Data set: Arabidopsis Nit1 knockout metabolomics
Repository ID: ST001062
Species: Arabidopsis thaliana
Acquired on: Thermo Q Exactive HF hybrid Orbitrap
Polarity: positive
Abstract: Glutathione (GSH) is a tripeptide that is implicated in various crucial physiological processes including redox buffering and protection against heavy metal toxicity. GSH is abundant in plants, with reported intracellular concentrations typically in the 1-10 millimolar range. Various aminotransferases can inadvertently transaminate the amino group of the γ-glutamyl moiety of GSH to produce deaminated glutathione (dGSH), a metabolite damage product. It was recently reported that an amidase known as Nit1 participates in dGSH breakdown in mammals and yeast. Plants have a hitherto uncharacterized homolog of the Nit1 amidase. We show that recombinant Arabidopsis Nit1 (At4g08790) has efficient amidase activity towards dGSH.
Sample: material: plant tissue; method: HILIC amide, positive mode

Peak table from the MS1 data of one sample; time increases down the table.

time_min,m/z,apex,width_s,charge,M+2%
7.68,152.638,1.3e6,2,-,-
7.68,153.681,1.3e6,2,-,-
7.68,189.124,1.2e6,3,-,-
7.69,491.164,1.0e7,3,1,-
7.69,187.037,5.2e6,2,-,-
7.69,218.103,4.4e6,4,1,-
7.69,113.000,3.1e6,2,-,-
7.69,177.123,2.3e6,2,-,-
7.69,191.103,2.0e6,3,-,-
7.69,209.019,1.5e6,2,-,-
7.69,344.192,1.2e6,3,-,-
7.69,124.039,5.1e6,1,1,-
7.69,159.077,3.5e6,3,-,-
7.69,161.038,3.4e6,3,-,-
7.69,89.079,1.4e6,9,-,-
7.69,132.066,1.3e6,2,-,-
7.69,131.082,1.2e6,3,-,-
7.69,285.109,1.2e6,2,-,-
7.70,358.171,1.2e6,3,-,-
7.71,300.166,9.5e6,3,1,-
7.71,423.073,7.8e6,2,1,10
7.71,302.135,5.5e6,3,1,18
7.71,531.190,4.4e6,1,1,-
7.71,507.138,3.2e6,2,1,-
7.71,163.060,2.7e6,2,-,-
7.71,475.190,2.4e6,1,1,-
7.71,97.029,2.2e6,3,-,-
7.71,430.175,2.0e6,2,1,-
7.71,143.082,1.8e6,2,-,-
7.71,176.092,1.7e6,5,-,-
7.71,190.108,1.7e6,9,-,-
7.71,315.099,1.7e6,2,-,-
7.71,93.055,1.7e6,2,-,-
7.71,471.209,1.3e6,2,-,-
7.71,299.125,1.2e6,2,-,-
7.71,285.040,1.1e6,3,-,-
7.71,305.142,1.0e7,2,1,-
7.71,217.090,7.1e6,2,1,-
7.71,175.108,5.0e6,2,1,-
7.71,391.125,3.5e6,2,-,-
7.71,228.171,2.7e6,2,1,-
7.71,260.115,2.6e6,2,-,-
7.71,268.122,2.6e6,3,1,-
7.71,210.098,2.5e6,3,-,-
7.71,193.071,1.9e6,3,-,-
7.71,399.188,1.7e6,2,-,-
7.71,157.050,1.4e6,3,-,-
7.71,352.224,1.3e6,2,-,-
7.71,176.128,1.1e6,8,-,-
7.72,249.037,6.2e6,2,1,6
7.72,194.103,4.7e6,6,-,-
7.72,219.134,2.5e6,4,1,-
7.72,325.140,9.2e6,2,1,-
7.72,333.116,4.7e6,4,1,-
7.72,328.161,3.7e6,5,1,-
7.72,154.098,2.7e6,2,-,-
7.72,213.124,2.3e6,7,-,-
7.72,349.090,2.2e6,5,-,-
7.72,240.207,1.2e6,3,-,-
7.73,100.076,6.8e6,6,1,-
7.73,146.081,6.6e6,3,1,-
7.73,178.050,1.2e6,3,-,-
7.73,270.059,1.1e6,2,-,-
7.75,98.060,7.2e6,2,1,-
7.75,206.103,4.5e6,4,1,-
7.75,252.108,4.4e6,4,1,-
7.75,141.066,2.7e6,2,-,-
7.75,388.182,2.4e6,4,1,-
7.75,505.228,2.1e6,2,1,-
7.75,341.085,1.2e6,2,-,-
7.75,205.082,3.3e6,3,1,-
7.75,335.164,3.0e6,3,1,-
7.75,444.223,2.8e6,3,1,-
7.75,227.064,2.8e6,3,-,-
7.75,243.038,2.1e6,2,-,-
7.76,205.119,8.3e6,3,1,-
7.76,190.144,4.2e6,6,1,-
7.76,292.202,1.2e6,3,-,-
7.77,363.167,4.1e6,3,1,-
7.77,185.165,2.2e6,4,1,-
7.77,365.087,2.1e6,4,-,-
7.77,174.088,2.0e6,9,-,-
7.77,231.098,1.9e6,15,-,-
7.77,266.052,1.8e6,3,-,-
7.77,164.092,1.7e6,5,-,-
7.77,337.140,1.7e6,2,1,-
7.77,360.133,1.3e6,4,-,-
7.77,128.071,1.3e6,18,-,-
7.77,224.077,8.7e6,3,-,-
7.77,103.039,1.6e6,3,-,-
7.78,240.171,5.6e6,3,1,-
7.78,310.078,1.5e6,3,-,-
7.78,268.082,1.4e6,3,-,-
7.78,202.071,1.1e6,3,-,-
7.79,132.066,5.5e6,2,1,-
7.79,162.113,3.3e6,3,1,-
7.79,272.125,1.9e6,3,-,-
7.79,554.128,1.8e6,2,1,-
7.79,191.122,1.7e6,17,-,-
7.79,244.130,1.4e6,3,-,-
7.79,354.119,1.3e6,3,-,-
7.79,320.164,1.2e6,3,1,-
7.79,538.154,1.1e6,2,-,-
7.80,147.067,6.5e6,50,-,-
7.80,231.171,6.2e6,2,1,-
7.80,176.056,4.9e6,2,-,-
7.80,198.038,3.0e6,2,-,-
7.80,81.045,2.9e6,3,-,-
7.80,214.012,2.9e6,2,-,-
7.80,150.076,2.2e6,4,-,-
7.80,349.111,1.6e6,7,-,-
7.80,275.124,1.5e6,3,-,-
7.80,238.129,1.5e6,6,-,-
7.80,101.042,1.4e6,45,-,-
7.80,114.055,1.4e6,4,-,-
7.80,295.130,1.2e6,4,1,-
7.80,287.038,2.3e6,2,-,-
7.80,460.193,2.2e6,2,1,-
7.80,248.096,1.7e6,10,1,-
7.80,143.082,1.2e6,2,-,-
7.80,213.135,1.2e6,6,-,-
7.81,259.141,6.6e6,8,1,-
7.81,294.101,3.4e6,2,-,-
7.81,335.132,1.7e6,3,-,-
7.81,252.090,1.6e6,2,-,-
7.81,279.084,1.5e6,4,-,-
7.81,129.066,1.4e6,1,-,-
7.82,445.157,3.5e6,3,1,-
7.82,187.108,3.0e6,3,-,-
7.82,280.067,1.8e6,2,-,-
7.82,207.080,1.6e6,3,-,-
7.83,215.093,1.0e7,14,1,-
7.83,428.177,5.9e6,3,1,8
7.83,129.066,3.5e6,2,1,-
7.83,449.106,2.3e6,3,1,-
7.83,433.131,1.9e6,4,1,-
7.83,100.076,7.0e6,7,-,-
7.83,323.164,3.2e6,4,1,-
7.83,344.192,1.2e6,5,-,-
7.84,235.111,7.4e6,3,-,-
7.84,137.081,3.0e6,5,-,-
7.84,67.523,2.1e6,3,-,-
7.84,101.060,1.9e6,6,-,-
7.84,67.524,1.4e6,3,-,-
7.84,243.182,1.4e6,3,-,-
7.85,116.071,8.1e6,2,-,-
7.85,86.060,3.5e6,1,1,-
7.85,299.134,1.6e6,5,1,-
7.86,295.141,7.9e6,4,1,-
7.86,516.231,4.3e6,3,1,-
7.86,98.060,2.9e6,14,-,-
7.86,330.140,1.4e6,6,1,-
7.86,279.102,1.4e6,2,-,-
7.86,86.060,8.7e6,2,1,-
7.86,169.097,6.2e6,4,1,-
7.86,337.090,5.4e6,4,1,6
7.86,261.109,5.4e6,4,1,-
7.86,148.059,4.6e6,43,-,-
7.86,148.097,4.5e6,5,-,-
7.86,64.019,2.9e6,2,-,-
7.86,129.037,2.8e6,30,-,-
7.86,294.119,2.7e6,2,1,-
7.86,263.124,2.7e6,4,1,-
7.86,129.055,2.4e6,5,-,-
7.86,349.111,2.2e6,3,-,-
7.86,326.127,2.0e6,3,1,-
7.86,64.020,1.8e6,2,-,-
7.86,418.135,1.8e6,5,1,-
7.86,344.156,1.4e6,5,-,-
7.86,335.095,1.3e6,6,-,-
7.86,538.213,1.3e6,2,1,-
7.86,87.044,1.3e6,6,-,-
7.87,116.071,9.9e6,3,-,-
7.87,175.108,2.4e6,3,-,-
7.87,247.093,1.9e6,2,-,-
7.87,365.085,1.8e6,3,-,-
7.87,285.049,1.5e6,2,-,-
7.87,269.075,1.4e6,2,-,-
7.87,232.120,1.3e6,10,-,-
7.87,176.111,1.1e6,3,-,-
7.88,120.066,2.2e6,2,-,-
7.88,213.099,1.2e6,3,-,-
7.88,199.189,1.2e6,50,-,-
7.88,349.172,1.2e6,3,-,-
7.88,249.037,7.9e6,4,1,7
7.88,193.071,7.0e6,5,1,-
7.88,228.108,3.0e6,5,1,-
7.88,241.074,2.6e6,5,1,-
7.88,300.108,1.9e6,3,-,-
7.88,245.150,1.5e6,4,-,-
7.88,259.022,1.4e6,4,-,-
7.89,292.202,7.7e6,3,1,-
7.89,236.113,6.9e6,4,1,-
7.89,482.265,5.4e6,2,1,-
7.89,355.114,4.7e6,3,1,-
7.89,464.287,4.2e6,3,1,-
7.89,219.134,4.1e6,4,1,-
7.89,150.076,3.3e6,3,-,-
7.89,312.111,2.4e6,5,-,-
7.89,302.172,2.3e6,3,1,-
7.89,277.062,2.1e6,3,-,-
7.89,276.174,2.1e6,3,-,-
7.89,138.055,1.4e6,3,-,-
7.89,275.124,1.4e6,4,-,-
7.89,443.138,1.3e6,3,-,-
7.89,199.108,1.3e6,6,-,-
7.89,243.048,1.2e6,4,-,-
7.89,61.041,1.2e6,3,-,-
7.89,421.212,1.2e6,3,-,-
7.90,362.086,3.5e6,3,1,-
7.90,61.040,2.2e6,3,-,-
7.90,260.161,1.8e6,3,-,-
7.90,245.163,1.6e6,3,-,-
7.90,227.139,1.5e6,3,-,-
7.91,247.129,3.9e6,3,1,-
7.91,529.222,3.6e6,4,1,-
7.91,200.103,2.6e6,3,-,-
7.91,460.195,1.4e6,3,1,-
7.91,425.177,1.4e6,3,-,-
7.91,305.085,1.3e6,2,-,-
7.91,204.087,1.0e7,3,1,-
7.91,116.071,7.2e6,10,-,-
7.91,261.145,3.0e6,3,1,-
7.92,166.054,1.7e6,2,-,-
7.93,248.113,5.3e6,2,1,-
7.93,130.050,4.0e6,2,1,-
7.93,147.022,2.5e6,2,-,-
7.93,230.103,2.0e6,2,-,-
7.93,115.087,3.7e6,2,1,-
7.93,180.069,3.7e6,4,1,-
7.93,308.134,2.2e6,2,1,-
7.94,100.076,7.0e6,5,-,-
7.94,293.171,3.1e6,6,1,-
7.94,232.101,1.9e6,4,-,-
7.94,162.090,1.7e6,4,-,-
7.94,145.069,1.4e6,5,-,-
7.95,375.115,2.1e6,3,1,-
7.96,136.093,4.0e6,2,-,-
7.96,233.113,2.8e6,3,-,-
7.96,471.117,2.3e6,3,-,-
7.96,269.184,2.3e6,2,-,-
7.96,212.103,2.1e6,2,-,-
7.96,605.206,1.9e6,2,-,-
7.97,515.261,9.8e6,3,1,6
7.97,258.145,6.7e6,3,1,-
7.97,227.114,2.3e6,3,-,-
7.97,323.124,1.7e6,3,-,-
7.97,254.070,1.6e6,2,-,-
7.97,235.111,7.5e6,5,-,-
7.97,206.085,6.9e6,2,1,-
7.97,86.060,5.2e6,3,1,-
7.97,176.103,3.8e6,7,-,-
7.97,173.056,3.8e6,4,-,-
7.97,388.182,2.5e6,4,1,-
7.97,196.064,1.7e6,9,-,-
7.97,114.055,1.5e6,8,-,-
7.97,224.096,1.4e6,3,-,-
7.97,294.101,1.3e6,3,-,-
7.97,131.082,1.2e6,2,-,-
7.98,265.068,9.4e6,3,1,10
7.98,147.077,6.6e6,8,-,-
7.98,300.129,4.5e6,3,1,-
7.98,332.146,3.7e6,4,1,-
7.98,453.225,2.2e6,3,2,-
7.98,353.135,2.2e6,2,-,-
7.98,261.145,2.1e6,3,-,-
7.98,365.183,1.9e6,2,-,-
7.98,246.145,1.4e6,5,-,-
7.98,345.214,1.3e6,2,-,-
7.98,553.144,1.2e6,2,-,-
7.98,304.177,1.2e6,3,-,-
7.99,366.170,1.6e6,3,-,-
7.99,337.140,3.5e6,3,1,-
7.99,436.146,3.5e6,2,1,-
7.99,260.161,1.6e6,3,-,-
8.00,322.114,8.3e6,3,1,-
8.00,158.027,4.9e6,9,-,-
8.00,327.069,4.8e6,3,1,-
8.01,198.088,6.7e6,3,1,9
8.02,343.043,9.5e6,3,1,8
8.02,262.129,6.1e6,7,1,-
8.02,419.112,1.9e6,2,1,-
8.02,258.098,1.2e6,5,-,-
8.02,180.087,5.6e6,6,1,-
8.02,120.066,5.2e6,3,-,-
8.02,203.103,4.8e6,3,1,-
8.02,294.119,2.1e6,4,1,19
8.02,286.177,1.4e6,5,-,-
8.03,541.183,3.9e6,3,1,17
8.04,275.124,8.4e6,4,1,-
8.04,225.043,2.8e6,4,1,-
8.04,295.130,2.7e6,3,1,-
8.05,510.257,1.6e6,2,1,-
8.05,370.155,1.4e6,4,1,-
8.05,143.082,1.2e6,3,-,-
8.06,205.119,8.9e6,3,1,-
8.06,323.074,8.1e6,3,1,7
8.06,265.122,2.5e6,9,-,-
8.06,184.181,2.1e6,2,1,-
8.06,122.081,1.9e6,2,-,-
8.06,319.114,1.8e6,2,1,-
8.06,105.055,1.6e6,4,-,-
8.06,342.140,1.5e6,3,-,-
8.06,377.185,1.2e6,3,-,-
8.06,305.146,9.1e6,4,-,-
8.06,162.076,8.2e6,6,1,-
8.06,123.065,5.3e6,3,-,-
8.06,285.119,4.9e6,3,1,-
8.06,279.119,4.7e6,4,1,7
8.06,294.155,3.2e6,3,1,-
8.06,263.124,3.1e6,5,-,-
8.06,349.115,2.4e6,2,-,-
8.06,87.044,1.6e6,4,-,-
8.06,215.114,1.3e6,2,-,-
8.06,344.135,1.3e6,4,1,-
8.06,416.177,1.3e6,3,-,-
8.07,356.077,7.0e6,2,1,15
8.07,212.023,4.6e6,3,1,-
8.07,501.245,1.8e6,3,1,-
8.07,301.071,1.3e6,3,-,-
8.07,330.176,1.2e6,4,1,-
8.08,258.119,3.7e6,3,1,-
8.08,330.140,2.1e6,4,1,16
8.08,197.173,2.0e6,50,-,-
8.08,223.082,1.3e6,3,-,-
8.08,130.050,8.8e6,3,1,-
8.08,146.081,8.2e6,2,1,-
8.08,93.074,6.2e6,4,-,-
8.08,326.109,3.8e6,2,1,-
8.08,303.138,3.5e6,4,1,7
8.08,248.113,3.2e6,3,1,18
8.08,192.087,2.3e6,3,1,-
8.09,88.076,1.0e7,4,-,-
8.09,280.085,8.3e6,2,1,4
8.09,192.069,6.5e6,3,-,-
8.09,395.193,5.2e6,2,1,-
8.09,516.245,2.4e6,2,1,-
8.09,174.076,1.7e6,3,-,-
8.09,231.098,1.7e6,16,-,-
8.09,275.017,1.7e6,3,-,-
8.09,259.043,1.2e6,2,-,-
8.09,128.071,1.2e6,4,-,-
8.10,254.087,4.9e6,3,1,-
8.10,228.171,3.7e6,3,1,-
8.10,408.143,3.2e6,2,-,-
8.10,113.000,2.6e6,6,-,-
8.10,102.055,2.2e6,5,-,-
8.10,240.207,1.5e6,3,-,-
8.10,373.074,1.2e6,3,-,-
8.10,413.106,1.2e6,2,-,-
8.10,74.097,2.9e6,17,-,-
8.11,429.133,7.7e6,3,1,-
8.11,100.076,7.2e6,11,-,-
8.11,249.108,6.0e6,7,1,-
8.11,83.060,4.0e6,3,-,-
8.11,209.085,3.1e6,3,1,-
8.11,499.196,2.3e6,2,-,-
8.11,134.097,1.8e6,3,-,-
8.11,454.186,1.7e6,2,-,-
8.12,435.188,1.3e6,3,1,-
8.12,303.167,7.3e6,2,-,-
8.12,287.070,7.1e6,3,1,-
8.12,404.177,5.1e6,3,1,-
8.12,189.124,4.5e6,4,1,-
8.12,230.198,4.0e6,2,1,-
8.12,112.087,3.6e6,4,-,-
8.12,545.238,2.3e6,2,1,-
8.12,200.176,1.7e6,2,-,-
8.12,375.177,1.1e6,3,-,-
8.13,70.065,8.3e6,4,1,-
8.13,116.071,6.2e6,9,-,-
8.13,176.105,4.6e6,4,-,-
8.13,197.090,3.1e6,4,-,-
8.13,217.119,3.1e6,4,1,-
8.13,213.064,2.6e6,5,-,-
8.13,118.065,2.0e6,50,-,-
8.13,158.081,1.8e6,4,-,-
8.13,414.161,1.4e6,2,-,-
8.13,272.161,1.3e6,4,-,-
8.14,382.201,2.0e6,3,-,-
8.14,585.266,1.4e6,4,-,-
8.14,356.119,1.2e6,6,-,-
8.15,162.095,2.8e6,3,-,-
8.15,494.187,1.7e6,2,1,-
8.15,329.135,1.4e6,2,-,-
8.16,177.087,5.5e6,4,1,-
8.16,306.149,5.0e6,4,1,-
8.16,357.214,4.8e6,6,1,-
8.16,164.071,3.3e6,3,-,-
8.16,306.049,1.4e6,2,-,-
8.16,419.145,1.2e6,3,-,-
8.17,173.092,8.4e6,3,1,-
8.17,187.108,6.0e6,4,-,-
8.17,219.098,4.8e6,6,-,-
8.17,132.048,4.2e6,14,-,-
8.17,369.214,2.0e6,4,-,-
8.17,312.148,2.0e6,7,-,-
8.17,259.093,1.3e6,4,-,-
8.17,157.097,1.2e6,6,-,-
8.18,229.130,2.0e6,3,-,-
